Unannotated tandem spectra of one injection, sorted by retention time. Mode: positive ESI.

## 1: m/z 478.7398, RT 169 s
84.0396|23
110.0670|100
129.0621|22
167.0913|22
185.1034|21
195.1146|13
213.1218|64
224.1127|17
254.1613|60
268.1409|26
369.2256|18
463.2084|18
466.2789|71
467.2821|30

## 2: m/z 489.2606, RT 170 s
70.0597|50
98.0568|30
126.0524|34
127.0829|89
129.0987|27
155.0795|100
167.1165|16
186.1220|31
195.1117|18
244.1297|63
252.1341|19
283.1769|60
380.2295|68
381.2316|15

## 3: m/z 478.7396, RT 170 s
84.0385|16
110.0673|100
129.0624|15
167.0899|13
185.1022|22
195.0739|11
195.1125|11
213.1219|51
252.1056|12
254.1614|31
369.2240|14
463.2069|18
466.2778|53
467.2822|18

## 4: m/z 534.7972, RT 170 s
70.0604|25
126.0516|37
127.0833|100
129.0983|21
155.0792|93
156.0833|15
167.1186|17
195.1136|33
244.1284|49
252.1331|19
283.1772|39
380.2285|66
477.2830|23
526.3005|25

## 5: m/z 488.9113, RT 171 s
70.0598|56
98.0562|26
126.0520|36
127.0830|100
129.0971|20
147.0728|18
155.0788|69
186.1217|15
195.1118|24
229.1541|42
244.1293|43
245.1140|19
283.1773|49
380.2308|66

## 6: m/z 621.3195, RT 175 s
115.0845|34
126.0520|42
244.1257|41
366.1779|34
393.9713|41
415.9778|35
508.2983|36
540.0154|100
558.0140|38

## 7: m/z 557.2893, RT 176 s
70.0599|76
126.0519|28
127.0831|22
129.0975|32
155.0781|26
183.0747|30
186.1210|19
226.1172|40
244.1298|73
266.1133|100
267.1169|20
376.2093|18
411.2362|36
508.2920|50

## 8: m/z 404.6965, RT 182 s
84.0401|10
86.0913|22
102.0513|6
103.0495|13
110.0652|7
116.0677|13
120.0778|100
121.0804|9
175.1161|16
201.1253|7
217.0800|9
227.1027|7
269.1232|6
287.1363|9

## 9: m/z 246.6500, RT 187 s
70.0586|14
86.0920|100
87.0953|15
95.0564|9
112.0835|11
115.0821|16
120.0774|23
127.0828|9
140.0785|12
158.0928|11
166.0828|7
173.0936|7
197.1013|18
232.1387|61

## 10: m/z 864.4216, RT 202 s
147.0746|15
257.1230|16
258.1085|14
266.1140|100
267.1153|14
335.1721|46
363.1667|55
389.1774|16
448.2547|44
449.2598|13
476.2515|45
533.2715|22
696.3676|28
697.3704|14

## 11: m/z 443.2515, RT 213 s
70.0598|32
71.0628|5
72.0755|10
120.0768|4
127.0839|5
132.0997|3
136.0775|3
142.0840|10
169.0973|7
183.1497|4
187.1060|51
188.1079|3
229.1542|100
230.1564|10

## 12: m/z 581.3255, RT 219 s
70.0597|51
195.1134|20
197.1027|17
213.1373|23
214.1289|23
247.1647|32
261.1628|100
279.1329|96
299.2191|23
309.6890|60
310.1897|29
327.2162|73
328.2142|18
529.3186|16

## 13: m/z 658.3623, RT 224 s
70.0599|22
233.1328|25
279.1342|100
309.6910|20
324.2017|30
338.2021|67
338.7026|32
368.2048|28
372.7321|18
386.7273|59
387.2285|44
435.2520|18
453.2929|18
544.2703|20

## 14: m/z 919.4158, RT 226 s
86.0938|8
175.1172|11
287.1322|7
304.1647|17
380.1603|7
433.2091|16
677.9753|14
789.9889|35
790.9978|8
919.4168|100

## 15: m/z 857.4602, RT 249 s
70.0604|17
183.1473|19
211.1416|48
213.1573|14
215.1007|11
282.2194|14
310.2134|100
311.2126|11
312.1533|46
423.2948|17
425.2411|50
524.3064|42
637.3907|19
643.3660|35

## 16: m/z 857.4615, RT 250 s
183.1473|30
211.1432|80
215.1012|11
310.2132|100
311.2182|19
312.1561|39
397.2496|10
423.2973|17
425.2405|63
496.3130|12
524.3087|36
525.3110|16
643.3659|34
644.3665|15

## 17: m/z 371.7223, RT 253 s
70.0594|30
86.0907|42
106.0443|19
127.0823|11
142.0850|24
183.1475|92
185.1612|9
187.1066|100
188.1051|9
211.1429|98
212.1457|13
215.0984|21
310.2164|20
312.1568|29

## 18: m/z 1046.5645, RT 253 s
226.1192|8
415.2311|9
438.2364|33
512.2914|21
535.2892|59
536.2963|15
609.3363|17
632.3399|49
633.3416|14
729.3905|100
730.3925|27
731.4001|11
876.4507|8
1046.5619|18

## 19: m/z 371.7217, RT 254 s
70.0592|32
72.0757|8
86.0914|44
106.0465|18
127.0835|10
142.0845|22
183.1477|100
184.1514|12
185.1648|9
187.1067|83
211.1433|75
215.1025|11
310.2127|11
312.1552|24

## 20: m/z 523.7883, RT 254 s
70.0604|28
98.0563|13
116.0668|40
120.0777|100
126.0516|19
143.1156|32
167.1164|25
195.1118|28
226.1187|22
292.1699|13
324.1570|14
342.1819|12
438.2375|34
439.2340|24

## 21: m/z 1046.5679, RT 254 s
226.1176|17
438.2349|25
439.2430|9
512.2893|16
535.2879|71
536.2944|28
609.3414|9
632.3394|59
633.3427|18
729.3940|100
730.3952|21
731.4044|12
876.4525|12
1046.5627|21

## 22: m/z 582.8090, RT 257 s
70.0594|36
120.0788|36
126.0521|49
177.1003|100
181.1139|26
195.1120|73
205.0959|29
215.1385|28
279.1332|76
292.1652|41
376.1855|65
389.2205|58
473.2439|40
570.2910|30

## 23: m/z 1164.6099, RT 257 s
473.2390|35
570.2933|25
571.2988|9
595.3250|11
596.3312|7
667.3469|91
668.3480|31
692.3755|9
764.4011|17
765.3986|9
861.4503|100
862.4529|44
863.4590|14
1164.6039|20

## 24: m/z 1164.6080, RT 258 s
376.1877|8
473.2406|42
498.2701|10
570.2924|25
595.3267|9
667.3467|100
668.3491|39
669.3478|13
764.4003|24
765.4067|9
861.4483|84
862.4533|52
863.4510|14
1164.6091|21

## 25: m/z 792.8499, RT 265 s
86.0909|11
216.0995|13
229.1541|100
230.1546|12
245.0738|12
340.1470|14
345.1406|7
360.1023|15
409.1766|7
427.1791|7
455.1770|22
456.1793|11
559.2463|8
699.2444|11

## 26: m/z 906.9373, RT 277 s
70.0608|7
101.0669|9
132.0985|7
136.0702|8
227.0974|17
229.1540|100
230.1548|10
244.1305|7
318.1449|7
339.1994|7
355.1606|36
389.1767|15
446.2071|7
583.3094|12

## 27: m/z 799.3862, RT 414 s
137.0566|12
181.0862|5
369.1870|6
383.1683|6
437.1942|100
438.1992|32

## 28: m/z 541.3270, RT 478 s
86.0910|5
104.1025|41
123.0359|8
137.0564|8
146.9794|15
181.0828|6
184.0700|8
249.1125|5
251.1069|5
295.1531|9
339.2893|22
340.2975|5
485.2651|100
486.2668|12

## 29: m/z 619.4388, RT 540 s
123.0361|7
223.0942|6
255.1158|3
323.1405|3
329.1522|3
540.0076|4
619.4404|100

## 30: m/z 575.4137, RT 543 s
99.0404|5
123.0370|12
137.0574|8
139.1096|5
267.1195|7
311.1482|6
329.1614|5
575.4121|100

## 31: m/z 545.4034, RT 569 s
123.0409|5
235.1358|3
309.1313|3
545.4028|100

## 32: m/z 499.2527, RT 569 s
109.1000|30
121.0593|37
123.0380|100
133.0812|27
183.0954|29
267.1136|32
309.1647|29
497.2492|26
499.2567|26

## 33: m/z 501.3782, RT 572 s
95.0805|7
97.0622|6
123.0398|13
135.1153|5
137.0536|9
177.0853|6
181.0802|7
195.0976|7
255.1169|9
263.1599|6
501.3775|100

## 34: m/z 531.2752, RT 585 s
107.0789|5
119.0812|100
120.0850|14
123.0367|5
123.0658|4
125.0185|4
133.0607|14
137.0548|6
193.0801|4
197.0769|4
223.0922|8
263.1207|7
267.1186|4
529.3787|6

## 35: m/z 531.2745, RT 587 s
85.0214|4
97.0592|5
107.0831|4
109.0986|4
119.0824|100
120.0847|12
123.0361|7
129.0492|4
133.0618|13
134.0665|5
135.0766|7
181.0809|5
209.0752|6
263.1260|5

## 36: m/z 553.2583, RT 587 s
115.0761|4
123.0312|7
137.0572|5
181.0828|6
193.0820|6
209.0780|12
237.1096|6
251.0905|4
293.1682|5
311.1465|5
419.1846|8
550.6387|11
551.6335|4
553.2571|100

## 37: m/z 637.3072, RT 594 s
147.1143|18
239.0462|7
295.1097|4
337.0236|58
338.0259|8
393.0873|66
394.0892|10
469.1183|12
525.1824|45
526.1823|13
581.2439|100
582.2471|35
583.2530|7
637.3067|15

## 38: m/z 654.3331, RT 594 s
137.0539|2
147.1141|3
337.0232|14
393.0871|22
394.0905|4
469.1154|4
525.1805|26
526.1799|10
581.2443|100
582.2458|34
583.2493|7
637.3058|48
638.3115|15
639.2988|3

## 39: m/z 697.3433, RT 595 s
147.1146|2
184.0710|5
337.0243|7
393.0865|13
525.1806|11
526.1834|5
581.2432|41
582.2454|15
583.2522|3
637.3041|15
638.3121|7
659.2883|100
660.2913|22
661.2947|3

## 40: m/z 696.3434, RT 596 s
337.0220|8
393.0887|14
394.0935|3
469.1183|2
525.1800|18
526.1859|4
581.2422|54
582.2494|18
583.2473|3
637.3061|26
638.3055|9
639.3162|2
659.2875|100
660.2916|20

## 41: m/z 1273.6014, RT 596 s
581.2438|27
582.2479|6
637.3060|100
638.3090|31
639.3123|9

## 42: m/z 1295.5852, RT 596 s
581.2435|2
637.3061|17
638.3080|11
639.3129|4
659.2886|100
660.2913|37
661.2936|10

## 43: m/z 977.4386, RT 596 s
123.0358|6
137.0536|10
209.0774|9
337.1301|5
337.1666|5
339.1469|10
341.1573|11
581.2432|15
582.2426|9
637.3064|22
638.3124|8
659.2871|100
660.2941|35
661.2944|8

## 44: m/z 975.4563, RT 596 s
123.0373|6
137.0556|15
264.2688|13
335.1813|9
337.1598|14
339.1835|6
341.1577|22
581.2454|23
582.2480|7
637.3063|25
638.3075|12
659.2910|100
660.2934|38
661.2935|15

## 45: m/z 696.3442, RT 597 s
123.0387|4
181.0826|5
184.0711|4
337.0252|13
393.0876|16
525.1805|15
552.5352|6
581.2433|55
582.2498|17
583.2515|4
637.3047|20
638.3063|6
659.2888|100
660.2907|29

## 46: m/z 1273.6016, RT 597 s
581.2422|39
582.2512|11
637.3062|100
638.3112|33
639.3253|11
703.5883|5

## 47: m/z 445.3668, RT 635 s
95.0841|4
97.0559|8
109.0981|6
113.0524|4
121.0568|4
123.0364|9
157.0841|4
183.0606|6
209.0765|4
237.1544|5
255.1198|6
389.3049|5
443.3516|10
445.3640|100

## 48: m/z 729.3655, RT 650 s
123.0389|11
137.0511|8
146.9798|12
181.0817|8
184.0708|100
195.0960|8
255.1149|7
337.2733|8
339.2902|7
363.2888|8
544.5060|12
545.5080|7
668.5006|9
669.4899|7

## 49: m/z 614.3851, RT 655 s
123.0375|26
126.0536|18
138.0526|51
144.0636|14
168.0646|13
209.0812|13
237.1100|16
252.2696|15
255.1205|21
264.2686|100
265.2748|35
266.2731|11
282.2767|19
311.1484|12

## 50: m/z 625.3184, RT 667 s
215.1399|18
223.0505|76
224.0538|33
241.0663|15
255.1203|21
271.2033|21
279.1143|65
280.1173|36
335.1773|15
453.1193|32
454.1273|37
509.1882|38
510.1904|100
566.2480|16

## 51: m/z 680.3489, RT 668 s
215.1425|5
223.0515|8
271.2061|6
279.1147|11
335.1784|5
453.1241|9
509.1857|27
510.1892|7
536.5065|8
538.5198|9
565.2484|8
621.3120|7
643.2940|100
644.2969|20

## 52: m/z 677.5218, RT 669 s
184.0719|68
215.1407|13
223.0507|42
271.2059|26
279.1146|59
297.1265|12
335.1771|21
453.1240|44
509.1858|100
510.1904|27
536.5058|31
538.5207|28
565.2509|27
621.3142|17

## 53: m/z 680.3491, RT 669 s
223.0520|9
271.2053|5
279.1142|14
335.1778|7
453.1249|7
509.1849|26
510.1903|7
536.5038|10
537.5034|5
538.5188|13
565.2493|7
621.3124|6
643.2937|100
644.2966|23

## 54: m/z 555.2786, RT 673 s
123.0386|78
137.0535|58
181.0819|100
193.0827|88
195.0970|58
209.0779|68
221.1129|44
223.0919|46
237.1081|66
267.1171|43
293.1379|55
309.1315|44
309.1692|47
311.1482|60

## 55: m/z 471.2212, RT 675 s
111.0742|6
113.0557|4
123.0389|17
123.0748|6
179.0667|8
181.0862|4
183.0574|4
209.0803|6
223.0957|6
253.1014|4
255.1231|10
267.1202|6
469.2393|4
469.3883|100

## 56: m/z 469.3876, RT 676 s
95.0807|4
121.0591|7
123.0389|11
137.0518|6
163.0702|3
197.0780|4
209.0789|8
223.0909|3
237.1048|4
249.1091|3
279.1194|4
281.1017|4
467.2338|5
469.3878|100

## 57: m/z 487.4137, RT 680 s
97.0598|8
109.0607|5
109.0988|4
123.0373|12
123.0770|5
137.0564|7
181.0800|5
183.0626|5
211.0959|6
223.0914|6
431.2807|4
485.2708|5
485.3992|13
487.4119|100

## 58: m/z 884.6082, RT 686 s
121.0596|2
123.0372|3
137.0536|1
179.1010|2
184.0764|1
197.0779|1
253.1072|1
255.1252|1
281.1346|1
311.1557|1
325.1677|1
347.0984|1
722.5446|1
884.6094|100

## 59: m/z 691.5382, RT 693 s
123.0378|18
137.0543|14
181.0846|11
184.0705|21
197.0772|10
255.1185|9
267.2348|10
295.1611|9
308.2971|12
329.1580|9
387.2032|12
550.5225|100
551.5244|40
552.5316|9

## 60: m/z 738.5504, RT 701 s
123.0400|18
137.0564|7
179.1048|4
181.0794|10
184.0712|100
185.0753|5
209.0782|6
223.0963|5
235.1365|5
237.1116|7
309.1642|6
351.1782|5
381.1883|5
738.5491|49

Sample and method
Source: Homo sapiens
Instrument: maXis
Extract: ethyl acetate and methanol
Method: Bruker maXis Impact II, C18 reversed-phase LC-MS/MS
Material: sputum
Clinical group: cystic fibrosis
Dataset: Longitudinal CF Sputum Samples
